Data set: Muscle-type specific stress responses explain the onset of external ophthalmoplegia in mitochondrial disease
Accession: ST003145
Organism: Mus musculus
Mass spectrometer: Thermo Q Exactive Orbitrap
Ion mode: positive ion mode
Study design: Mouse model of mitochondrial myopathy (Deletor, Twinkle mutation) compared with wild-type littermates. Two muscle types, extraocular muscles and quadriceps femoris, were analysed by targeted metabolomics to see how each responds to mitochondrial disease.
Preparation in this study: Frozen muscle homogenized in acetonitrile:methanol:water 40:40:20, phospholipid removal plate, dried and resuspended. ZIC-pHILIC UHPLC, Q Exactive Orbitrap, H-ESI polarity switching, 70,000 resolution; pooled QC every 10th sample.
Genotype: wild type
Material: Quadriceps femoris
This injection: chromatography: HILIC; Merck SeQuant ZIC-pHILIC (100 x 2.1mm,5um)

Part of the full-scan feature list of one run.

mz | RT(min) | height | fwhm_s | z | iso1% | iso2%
223.972 | 10.41 | 5.7e5 | 9 | - | - | -
305.024 | 10.41 | 4.8e5 | 5 | - | - | -
58.065 | 10.41 | 2.8e5 | 6 | - | - | -
534.198 | 10.43 | 1.1e6 | 12 | - | - | -
88.076 | 10.45 | 1.2e6 | 16 | - | - | -
138.066 | 10.45 | 6.3e5 | 15 | - | - | -
266.067 | 10.45 | 5.5e5 | 14 | - | - | -
227.072 | 10.45 | 4.6e5 | 10 | - | - | -
228.568 | 10.45 | 3.9e5 | 9 | - | - | -
212.102 | 10.45 | 2.8e5 | 9 | - | - | -
410.180 | 10.47 | 2.6e6 | 10 | 1 | 23 | -
227.205 | 10.47 | 2.0e6 | 14 | - | - | -
95.060 | 10.47 | 8.7e5 | 14 | - | - | -
81.045 | 10.47 | 7.5e5 | 13 | - | - | -
319.120 | 10.47 | 6.2e5 | 19 | - | - | -
182.093 | 10.47 | 5.1e5 | 9 | - | - | -
100.076 | 10.47 | 4.1e5 | 17 | - | - | -
97.040 | 10.47 | 3.9e5 | 45 | - | - | -
55.018 | 10.47 | 3.3e5 | 12 | - | - | -
166.098 | 10.47 | 3.2e5 | 14 | - | - | -
112.087 | 10.47 | 3.0e5 | 23 | - | - | -
91.687 | 10.47 | 2.6e5 | 9 | - | - | -
82.052 | 10.49 | 2.4e6 | 16 | - | - | -
102.055 | 10.49 | 1.9e6 | 12 | - | - | -
679.327 | 10.49 | 1.6e6 | 7 | - | - | -
309.059 | 10.49 | 1.6e6 | 12 | - | - | -
122.071 | 10.49 | 1.2e6 | 13 | - | - | -
192.077 | 10.49 | 8.1e5 | 13 | - | - | -
272.100 | 10.49 | 6.3e5 | 9 | - | - | -
226.841 | 10.49 | 4.9e5 | 12 | - | - | -
139.050 | 10.49 | 4.1e5 | 9 | - | - | -
56.778 | 10.51 | 1.4e6 | 13 | - | - | -
114.562 | 10.51 | 1.1e6 | 10 | - | - | -
152.082 | 10.51 | 1.0e6 | 13 | - | - | -
226.750 | 10.51 | 9.3e5 | 12 | - | - | -
72.044 | 10.51 | 8.5e5 | 6 | - | - | -
94.052 | 10.51 | 4.7e5 | 12 | - | - | -
211.085 | 10.51 | 4.1e5 | 16 | - | - | -
267.075 | 10.51 | 3.9e5 | 14 | - | - | -
497.211 | 10.53 | 1.8e6 | 9 | - | - | -
442.170 | 10.53 | 7.1e5 | 7 | - | - | -
227.476 | 10.53 | 6.7e5 | 12 | - | - | -
180.077 | 10.55 | 1.7e6 | 14 | - | - | -
227.026 | 10.55 | 1.1e6 | 12 | - | - | -
86.060 | 10.55 | 1.0e6 | 9 | - | - | -
81.045 | 10.55 | 8.3e5 | 7 | - | - | -
87.044 | 10.55 | 7.6e5 | 6 | - | - | -
146.071 | 10.55 | 5.6e5 | 15 | - | - | -
268.071 | 10.55 | 3.8e5 | 8 | - | - | -
438.202 | 10.56 | 2.1e6 | 20 | 1 | 19 | -
249.096 | 10.56 | 1.0e6 | 17 | - | - | -
146.118 | 10.58 | 4.3e5 | 9 | - | - | -
159.157 | 10.60 | 8.2e5 | 26 | - | - | -
227.082 | 10.60 | 5.8e5 | 8 | - | - | -
362.086 | 10.62 | 1.1e6 | 12 | - | - | -
482.198 | 10.62 | 2.7e5 | 6 | - | - | -
242.077 | 10.64 | 1.9e6 | 8 | - | - | -
162.076 | 10.64 | 1.4e6 | 9 | - | - | -
162.113 | 10.64 | 6.1e5 | 5 | - | - | -
249.108 | 10.64 | 5.7e5 | 9 | - | - | -
384.115 | 10.64 | 4.3e5 | 6 | - | - | -
132.085 | 10.64 | 4.3e5 | 3 | - | - | -
124.087 | 10.64 | 3.2e5 | 14 | - | - | -
309.227 | 10.64 | 2.5e5 | 9 | - | - | -
248.032 | 10.64 | 2.4e5 | 22 | - | - | -
128.018 | 10.64 | 1.8e5 | 9 | - | - | -
87.079 | 10.64 | 1.7e5 | 9 | - | - | -
143.049 | 10.64 | 1.7e5 | 7 | - | - | -
176.056 | 10.66 | 2.4e6 | 8 | 1 | 6 | -
60.045 | 10.66 | 2.1e6 | 7 | - | - | -
59.061 | 10.66 | 1.3e6 | 26 | - | - | -
562.095 | 10.66 | 6.2e5 | 9 | - | - | -
158.045 | 10.66 | 5.8e5 | 8 | - | - | -
436.118 | 10.66 | 2.3e5 | 12 | - | - | -
208.064 | 10.66 | 2.2e5 | 6 | - | - | -
133.061 | 10.66 | 1.7e5 | 16 | - | - | -
101.060 | 10.66 | 1.6e5 | 14 | - | - | -
132.072 | 10.68 | 1.2e6 | 3 | - | - | -
211.119 | 10.68 | 1.0e6 | 9 | - | - | -
285.119 | 10.68 | 1.0e6 | 10 | - | - | -
247.048 | 10.68 | 4.3e5 | 30 | - | - | -
125.071 | 10.68 | 4.2e5 | 12 | - | - | -
161.129 | 10.68 | 2.8e5 | 10 | - | - | -
249.054 | 10.68 | 2.1e5 | 5 | - | - | -
270.064 | 10.68 | 1.5e5 | 8 | - | - | -
224.128 | 10.70 | 1.9e6 | 51 | 1 | 14 | -
273.119 | 10.70 | 1.1e6 | 9 | - | - | -
448.166 | 10.70 | 8.8e5 | 8 | 1 | 19 | -
346.047 | 10.70 | 5.0e5 | 13 | - | - | -
348.070 | 10.70 | 4.5e5 | 28 | - | - | -
214.099 | 10.70 | 3.4e5 | 17 | - | - | -
144.066 | 10.70 | 3.0e5 | 10 | - | - | -
113.107 | 10.70 | 2.7e5 | 20 | - | - | -
136.062 | 10.70 | 2.6e5 | 30 | - | - | -
177.062 | 10.70 | 2.1e5 | 7 | - | - | -
130.086 | 10.70 | 1.8e5 | 23 | - | - | -
423.128 | 10.70 | 1.5e5 | 6 | - | - | -
250.051 | 10.72 | 1.6e6 | 12 | 1 | 9 | 10
88.039 | 10.72 | 1.5e6 | 13 | - | - | -
276.167 | 10.72 | 9.5e5 | 8 | - | - | -
248.161 | 10.72 | 4.8e5 | 7 | - | - | -
343.165 | 10.72 | 4.1e5 | 10 | - | - | -
117.066 | 10.72 | 3.9e5 | 10 | - | - | -
212.104 | 10.72 | 3.6e5 | 19 | - | - | -
249.637 | 10.72 | 3.1e5 | 10 | - | - | -
163.978 | 10.72 | 3.0e5 | 10 | - | - | -
239.081 | 10.72 | 2.7e5 | 10 | - | - | -
180.062 | 10.72 | 2.2e5 | 9 | - | - | -
203.114 | 10.72 | 2.0e5 | 6 | - | - | -
140.082 | 10.72 | 2.0e5 | 9 | - | - | -
201.054 | 10.72 | 1.9e5 | 9 | - | - | -
84.064 | 10.72 | 1.8e5 | 35 | - | - | -
117.102 | 10.72 | 1.7e5 | 24 | - | - | -
333.177 | 10.72 | 1.5e5 | 5 | - | - | -
129.066 | 10.72 | 1.5e5 | 13 | - | - | -
127.026 | 10.72 | 1.5e5 | 6 | - | - | -
218.150 | 10.74 | 9.2e5 | 8 | - | - | -
378.071 | 10.74 | 7.6e5 | 10 | - | - | -
74.024 | 10.74 | 4.0e5 | 12 | - | - | -
150.076 | 10.74 | 3.3e5 | 12 | - | - | -
309.129 | 10.74 | 2.5e5 | 8 | - | - | -
335.064 | 10.74 | 2.1e5 | 9 | - | - | -
146.081 | 10.74 | 2.0e5 | 21 | - | - | -
256.069 | 10.74 | 1.4e5 | 6 | - | - | -
246.156 | 10.76 | 1.4e6 | 9 | 1 | 12 | -
328.125 | 10.76 | 6.7e5 | 7 | - | - | -
157.074 | 10.76 | 4.7e5 | 13 | - | - | -
264.039 | 10.76 | 4.5e5 | 8 | - | - | -
527.070 | 10.76 | 3.1e5 | 8 | - | - | -
245.563 | 10.76 | 2.4e5 | 9 | - | - | -
56.050 | 10.76 | 2.2e5 | 31 | - | - | -
77.036 | 10.76 | 1.4e5 | 8 | - | - | -
214.059 | 10.78 | 2.6e6 | 9 | 1 | 6 | 8
418.156 | 10.78 | 2.3e6 | 9 | 1 | 20 | 9
70.065 | 10.78 | 1.7e6 | 5 | 1 | 7 | -
245.061 | 10.78 | 1.7e6 | 9 | - | - | -
476.161 | 10.78 | 1.1e6 | 9 | 1 | 20 | -
164.092 | 10.78 | 8.7e5 | 8 | - | - | -
116.034 | 10.78 | 8.1e5 | 8 | - | - | -
112.051 | 10.78 | 5.2e5 | 9 | - | - | -
194.118 | 10.78 | 4.3e5 | 31 | - | - | -
560.079 | 10.78 | 4.3e5 | 12 | 1 | 27 | -
380.124 | 10.78 | 4.1e5 | 9 | - | - | -
176.090 | 10.78 | 3.5e5 | 7 | - | - | -
156.070 | 10.78 | 3.4e5 | 7 | - | - | -
161.080 | 10.78 | 3.1e5 | 3 | - | - | -
166.086 | 10.78 | 2.8e5 | 25 | - | - | -
168.077 | 10.78 | 2.1e5 | 9 | - | - | -
338.102 | 10.78 | 1.7e5 | 6 | - | - | -
278.064 | 10.78 | 1.7e5 | 9 | - | - | -
316.061 | 10.78 | 1.5e5 | 17 | - | - | -
171.113 | 10.80 | 2.5e6 | 34 | - | - | -
194.085 | 10.80 | 2.0e6 | 35 | - | - | -
61.040 | 10.80 | 1.3e6 | 42 | - | - | -
116.071 | 10.80 | 9.2e5 | 21 | - | - | -
133.097 | 10.80 | 7.0e5 | 10 | - | - | -
306.059 | 10.80 | 6.1e5 | 8 | - | - | -
222.112 | 10.80 | 5.9e5 | 36 | - | - | -
72.081 | 10.80 | 5.0e5 | 48 | - | - | -
201.087 | 10.80 | 4.3e5 | 8 | - | - | -
159.082 | 10.80 | 4.1e5 | 7 | - | - | -
275.135 | 10.80 | 4.0e5 | 10 | - | - | -
387.191 | 10.80 | 3.8e5 | 8 | - | - | -
158.093 | 10.80 | 3.7e5 | 6 | - | - | -
360.061 | 10.80 | 3.1e5 | 9 | - | - | -
429.202 | 10.80 | 2.6e5 | 8 | - | - | -
152.049 | 10.80 | 2.5e5 | 6 | - | - | -
257.125 | 10.80 | 2.0e5 | 17 | - | - | -
144.982 | 10.80 | 2.0e5 | 24 | - | - | -
219.111 | 10.80 | 1.8e5 | 10 | - | - | -
213.094 | 10.80 | 1.8e5 | 17 | - | - | -
306.094 | 10.80 | 1.8e5 | 10 | - | - | -
393.209 | 10.80 | 1.5e5 | 6 | - | - | -
278.125 | 10.80 | 1.5e5 | 15 | - | - | -
59.061 | 10.82 | 1.5e6 | 21 | - | - | -
113.071 | 10.82 | 1.3e6 | 9 | 1 | 8 | -
351.199 | 10.82 | 1.2e6 | 7 | - | - | -
248.053 | 10.82 | 1.0e6 | 13 | - | - | -
115.087 | 10.82 | 7.1e5 | 10 | - | - | -
210.977 | 10.82 | 3.8e5 | 8 | - | - | -
200.103 | 10.82 | 3.2e5 | 10 | - | - | -
232.093 | 10.82 | 3.2e5 | 12 | - | - | -
220.093 | 10.82 | 2.0e5 | 8 | - | - | -
228.063 | 10.82 | 1.3e5 | 7 | - | - | -
288.119 | 10.82 | 1.3e5 | 9 | - | - | -
177.101 | 10.84 | 2.1e6 | 9 | 1 | 7 | -
190.107 | 10.84 | 7.9e5 | 43 | - | - | -
190.047 | 10.84 | 6.5e5 | 10 | - | - | -
249.063 | 10.84 | 5.7e5 | 15 | - | - | -
140.011 | 10.84 | 5.4e5 | 9 | - | - | -
160.074 | 10.84 | 4.5e5 | 10 | - | - | -
141.066 | 10.84 | 3.8e5 | 9 | - | - | -
227.073 | 10.84 | 3.1e5 | 10 | - | - | -
320.091 | 10.84 | 2.7e5 | 10 | - | - | -
345.035 | 10.84 | 2.4e5 | 8 | - | - | -
518.219 | 10.84 | 2.0e5 | 8 | - | - | -
497.127 | 10.84 | 1.8e5 | 10 | - | - | -
98.984 | 10.86 | 1.5e6 | 9 | - | - | -
176.095 | 10.86 | 1.5e6 | 7 | - | - | -
176.097 | 10.86 | 1.1e6 | 6 | - | - | -
515.137 | 10.86 | 8.3e5 | 9 | 1 | 20 | -
302.064 | 10.86 | 5.6e5 | 13 | - | - | -
226.038 | 10.86 | 3.1e5 | 8 | - | - | -
130.098 | 10.86 | 2.9e5 | 9 | - | - | -
172.116 | 10.86 | 2.6e5 | 34 | - | - | -
114.055 | 10.86 | 2.3e5 | 10 | - | - | -
259.092 | 10.86 | 2.2e5 | 10 | - | - | -
214.048 | 10.86 | 1.8e5 | 6 | - | - | -
363.158 | 10.86 | 1.6e5 | 15 | - | - | -
400.075 | 10.86 | 1.5e5 | 7 | - | - | -
257.153 | 10.86 | 1.5e5 | 22 | - | - | -
168.069 | 10.86 | 1.3e5 | 24 | - | - | -
276.119 | 10.87 | 1.9e6 | 12 | 1 | 18 | -
205.082 | 10.87 | 8.6e5 | 15 | 1 | 7 | -
116.011 | 10.87 | 8.0e5 | 9 | - | - | -
284.053 | 10.87 | 5.6e5 | 10 | - | - | -
145.050 | 10.87 | 5.4e5 | 20 | - | - | -
176.093 | 10.87 | 5.0e5 | 12 | - | - | -
85.028 | 10.87 | 4.7e5 | 19 | - | - | -
176.165 | 10.87 | 3.6e5 | 10 | - | - | -
116.107 | 10.87 | 3.1e5 | 20 | - | - | -
133.050 | 10.87 | 2.3e5 | 8 | - | - | -
176.087 | 10.87 | 2.1e5 | 8 | - | - | -
115.039 | 10.87 | 2.0e5 | 9 | - | - | -
114.091 | 10.87 | 1.8e5 | 27 | - | - | -
151.097 | 10.87 | 1.8e5 | 28 | - | - | -
127.039 | 10.87 | 1.7e5 | 14 | - | - | -
500.139 | 10.87 | 1.5e5 | 7 | - | - | -
231.027 | 10.89 | 1.5e6 | 9 | - | - | -
195.006 | 10.89 | 7.9e5 | 9 | - | - | -
97.028 | 10.89 | 4.6e5 | 7 | - | - | -
258.109 | 10.89 | 3.7e5 | 12 | - | - | -
497.057 | 10.89 | 2.1e5 | 9 | - | - | -
342.070 | 10.91 | 1.3e6 | 9 | 1 | 10 | -
315.059 | 10.91 | 1.1e6 | 9 | - | - | -
339.070 | 10.91 | 5.7e5 | 11 | - | - | -
608.089 | 10.91 | 5.3e5 | 11 | 1 | 20 | -
300.084 | 10.91 | 5.1e5 | 8 | - | - | -
268.982 | 10.91 | 3.0e5 | 9 | - | - | -
573.143 | 10.91 | 2.7e5 | 8 | - | - | -
492.192 | 10.91 | 2.7e5 | 11 | - | - | -
441.100 | 10.91 | 2.2e5 | 8 | - | - | -
298.097 | 10.91 | 2.1e5 | 16 | - | - | -
625.115 | 10.91 | 1.9e5 | 9 | - | - | -
329.149 | 10.91 | 1.4e5 | 8 | - | - | -
130.061 | 10.93 | 3.1e5 | 9 | - | - | -
362.999 | 10.93 | 3.0e5 | 8 | - | - | -
202.107 | 10.93 | 2.8e5 | 10 | - | - | -
101.035 | 10.93 | 2.2e5 | 11 | - | - | -
270.101 | 10.95 | 1.8e6 | 9 | - | - | -
332.156 | 10.95 | 1.6e6 | 11 | 1 | 15 | -
212.043 | 10.95 | 9.7e5 | 8 | - | - | -
163.060 | 10.95 | 7.4e5 | 20 | - | - | -
204.087 | 10.95 | 4.3e5 | 15 | - | - | -
667.159 | 10.95 | 3.1e5 | 11 | - | - | -
58.065 | 10.95 | 2.5e5 | 26 | - | - | -
164.074 | 10.95 | 2.4e5 | 9 | - | - | -
324.129 | 10.95 | 2.4e5 | 16 | - | - | -
276.108 | 10.95 | 2.4e5 | 11 | - | - | -
284.197 | 10.95 | 2.0e5 | 14 | - | - | -
139.018 | 10.95 | 1.8e5 | 16 | - | - | -
685.239 | 10.95 | 1.5e5 | 8 | - | - | -
274.092 | 10.95 | 1.4e5 | 12 | - | - | -
206.000 | 10.95 | 1.4e5 | 6 | - | - | -
187.071 | 10.97 | 4.4e5 | 9 | - | - | -
615.154 | 10.97 | 4.1e5 | 9 | 1 | 20 | -
324.059 | 10.97 | 3.5e5 | 9 | - | - | -
376.145 | 10.97 | 3.0e5 | 15 | - | - | -
282.118 | 10.97 | 2.5e5 | 9 | - | - | -
164.067 | 10.97 | 2.0e5 | 19 | - | - | -
343.124 | 10.97 | 1.5e5 | 22 | - | - | -
227.066 | 10.97 | 1.4e5 | 11 | - | - | -
399.144 | 10.99 | 2.3e6 | 9 | 1 | 19 | 4
342.140 | 10.99 | 1.5e6 | 16 | 1 | 14 | -
388.181 | 10.99 | 1.3e6 | 14 | 1 | 16 | -
365.105 | 10.99 | 6.1e5 | 11 | - | - | -
702.266 | 10.99 | 3.9e5 | 11 | 1 | 31 | -
443.134 | 10.99 | 2.2e5 | 13 | - | - | -
250.093 | 10.99 | 1.9e5 | 18 | - | - | -
277.139 | 10.99 | 1.6e5 | 7 | - | - | -
193.134 | 10.99 | 1.5e5 | 16 | - | - | -
215.094 | 10.99 | 1.4e5 | 26 | - | - | -
260.053 | 10.99 | 1.3e5 | 6 | - | - | -
191.066 | 11.01 | 4.9e5 | 7 | - | - | -
123.040 | 11.01 | 4.2e5 | 40 | 1 | 14 | -
139.123 | 11.01 | 3.5e5 | 47 | - | - | -
487.116 | 11.01 | 2.3e5 | 8 | - | - | -
446.187 | 11.01 | 2.2e5 | 7 | - | - | -
291.130 | 11.01 | 1.5e5 | 26 | - | - | -
147.076 | 11.03 | 2.0e6 | 12 | - | - | -
61.040 | 11.03 | 1.3e6 | 14 | - | - | -
262.103 | 11.03 | 9.3e5 | 11 | 1 | 10 | -
148.097 | 11.03 | 7.2e5 | 11 | - | - | -
162.076 | 11.03 | 5.8e5 | 8 | - | - | -
177.087 | 11.03 | 4.8e5 | 8 | - | - | -
212.087 | 11.03 | 2.4e5 | 21 | - | - | -
232.129 | 11.03 | 1.9e5 | 8 | - | - | -
255.065 | 11.03 | 1.8e5 | 8 | - | - | -
244.093 | 11.03 | 1.4e5 | 6 | - | - | -
245.077 | 11.05 | 1.6e5 | 5 | - | - | -
176.067 | 11.05 | 1.3e5 | 5 | - | - | -
691.171 | 11.07 | 2.0e6 | 7 | 1 | 25 | -
313.151 | 11.07 | 9.5e5 | 8 | - | - | -
347.229 | 11.07 | 8.7e5 | 13 | 1 | 23 | -
235.093 | 11.07 | 7.5e5 | 9 | - | - | -
217.082 | 11.07 | 1.5e5 | 6 | - | - | -
183.102 | 11.07 | 1.4e5 | 15 | - | - | -
387.010 | 11.09 | 1.8e6 | 19 | 1 | 16 | -
427.031 | 11.09 | 2.7e5 | 19 | - | - | -
303.178 | 11.09 | 2.0e5 | 7 | - | - | -
504.124 | 11.11 | 3.8e5 | 17 | - | - | -
560.142 | 11.11 | 2.7e5 | 17 | - | - | -
474.069 | 11.11 | 2.5e5 | 17 | - | - | -
428.037 | 11.13 | 2.9e6 | 20 | 1 | 12 | -
77.454 | 11.13 | 1.9e6 | 6 | - | - | -
349.090 | 11.13 | 6.0e5 | 7 | - | - | -
230.042 | 11.13 | 5.0e5 | 32 | - | - | -
349.232 | 11.13 | 3.9e5 | 6 | - | - | -
349.007 | 11.13 | 3.4e5 | 13 | - | - | -
178.072 | 11.13 | 1.9e5 | 15 | - | - | -
395.115 | 11.13 | 1.9e5 | 5 | - | - | -
137.035 | 11.13 | 1.5e5 | 14 | - | - | -
139.052 | 11.13 | 1.4e5 | 17 | - | - | -
233.067 | 11.15 | 1.9e6 | 14 | - | - | -
137.055 | 11.15 | 2.7e5 | 10 | - | - | -
137.003 | 11.15 | 2.5e5 | 17 | - | - | -
578.090 | 11.15 | 2.4e5 | 16 | - | - | -
349.748 | 11.15 | 1.6e5 | 8 | - | - | -
77.454 | 11.17 | 2.8e6 | 7 | - | - | -
98.984 | 11.17 | 7.3e5 | 16 | - | - | -
366.080 | 11.17 | 5.7e5 | 14 | - | - | -
77.566 | 11.17 | 5.2e5 | 9 | - | - | -
87.262 | 11.17 | 5.0e5 | 16 | - | - | -
776.083 | 11.17 | 3.6e5 | 16 | - | - | -
64.340 | 11.17 | 2.0e5 | 6 | - | - | -
138.043 | 11.19 | 1.7e6 | 15 | 1 | 7 | -
241.049 | 11.19 | 4.9e5 | 13 | - | - | -
119.035 | 11.19 | 4.5e5 | 13 | - | - | -
306.264 | 11.19 | 1.9e5 | 17 | - | - | -
348.362 | 11.19 | 1.6e5 | 15 | - | - | -
349.037 | 11.21 | 2.5e6 | 14 | - | - | -
77.453 | 11.21 | 6.4e5 | 5 | - | - | -
115.039 | 11.21 | 3.9e5 | 13 | - | - | -
349.223 | 11.21 | 3.6e5 | 15 | - | - | -
234.070 | 11.21 | 2.2e5 | 15 | - | - | -
137.041 | 11.22 | 8.7e5 | 15 | - | - | -
97.027 | 11.22 | 6.1e5 | 9 | - | - | -
349.020 | 11.22 | 5.1e5 | 12 | - | - | -
137.039 | 11.22 | 3.9e5 | 17 | - | - | -
133.050 | 11.22 | 2.1e5 | 15 | - | - | -
320.091 | 11.24 | 5.2e5 | 21 | - | - | -
233.113 | 11.24 | 4.3e5 | 8 | - | - | -
452.118 | 11.24 | 3.2e5 | 20 | - | - | -
180.087 | 11.24 | 2.7e5 | 10 | - | - | -
137.037 | 11.24 | 2.4e5 | 9 | - | - | -
138.030 | 11.24 | 2.4e5 | 13 | - | - | -
384.150 | 11.24 | 2.3e5 | 8 | - | - | -
221.077 | 11.24 | 2.2e5 | 9 | - | - | -
232.030 | 11.24 | 2.1e5 | 12 | - | - | -
331.044 | 11.24 | 1.9e5 | 15 | - | - | -
735.056 | 11.24 | 1.9e5 | 15 | - | - | -
200.067 | 11.24 | 1.5e5 | 42 | - | - | -
490.073 | 11.26 | 1.3e6 | 10 | 1 | 14 | -
137.042 | 11.26 | 9.9e5 | 8 | - | - | -
412.050 | 11.26 | 2.9e5 | 15 | - | - | -
325.160 | 11.26 | 2.0e5 | 7 | - | - | -
204.098 | 11.26 | 1.5e5 | 10 | - | - | -
142.027 | 11.28 | 1.5e6 | 12 | - | - | -
394.112 | 11.28 | 9.9e5 | 19 | - | - | -
302.081 | 11.28 | 1.8e5 | 24 | - | - | -
104.071 | 11.30 | 1.8e6 | 10 | - | - | -
371.037 | 11.30 | 4.9e5 | 20 | - | - | -
262.151 | 11.30 | 2.2e5 | 8 | - | - | -
157.074 | 11.30 | 2.1e5 | 12 | - | - | -
262.140 | 11.30 | 2.0e5 | 20 | - | - | -
212.084 | 11.30 | 2.0e5 | 15 | - | - | -
261.120 | 11.30 | 1.7e5 | 13 | - | - | -
158.081 | 11.30 | 1.5e5 | 12 | - | - | -
58.021 | 11.32 | 3.4e5 | 6 | - | - | -
672.106 | 11.32 | 3.1e5 | 7 | - | - | -
175.083 | 11.32 | 2.3e5 | 8 | - | - | -
290.146 | 11.32 | 1.9e5 | 8 | - | - | -
143.118 | 11.32 | 1.6e5 | 12 | - | - | -
284.197 | 11.32 | 1.6e5 | 13 | - | - | -
164.067 | 11.32 | 1.4e5 | 9 | - | - | -
213.016 | 11.34 | 1.3e6 | 11 | 1 | 7 | -
304.161 | 11.34 | 3.5e5 | 9 | - | - | -
243.109 | 11.34 | 2.4e5 | 11 | - | - | -
194.048 | 11.34 | 2.1e5 | 8 | - | - | -
112.050 | 11.34 | 2.0e5 | 13 | - | - | -
289.162 | 11.34 | 1.9e5 | 8 | - | - | -
214.099 | 11.34 | 1.8e5 | 14 | - | - | -
311.171 | 11.34 | 1.7e5 | 22 | - | - | -
248.053 | 11.36 | 1.2e6 | 20 | 1 | 6 | -
219.098 | 11.36 | 8.7e5 | 7 | 1 | 10 | -
205.082 | 11.36 | 3.1e5 | 9 | - | - | -
58.065 | 11.36 | 1.6e5 | 12 | - | - | -
254.042 | 11.36 | 1.4e5 | 8 | - | - | -
447.031 | 11.38 | 2.7e6 | 8 | 1 | 11 | 3
104.071 | 11.38 | 1.7e6 | 11 | - | - | -
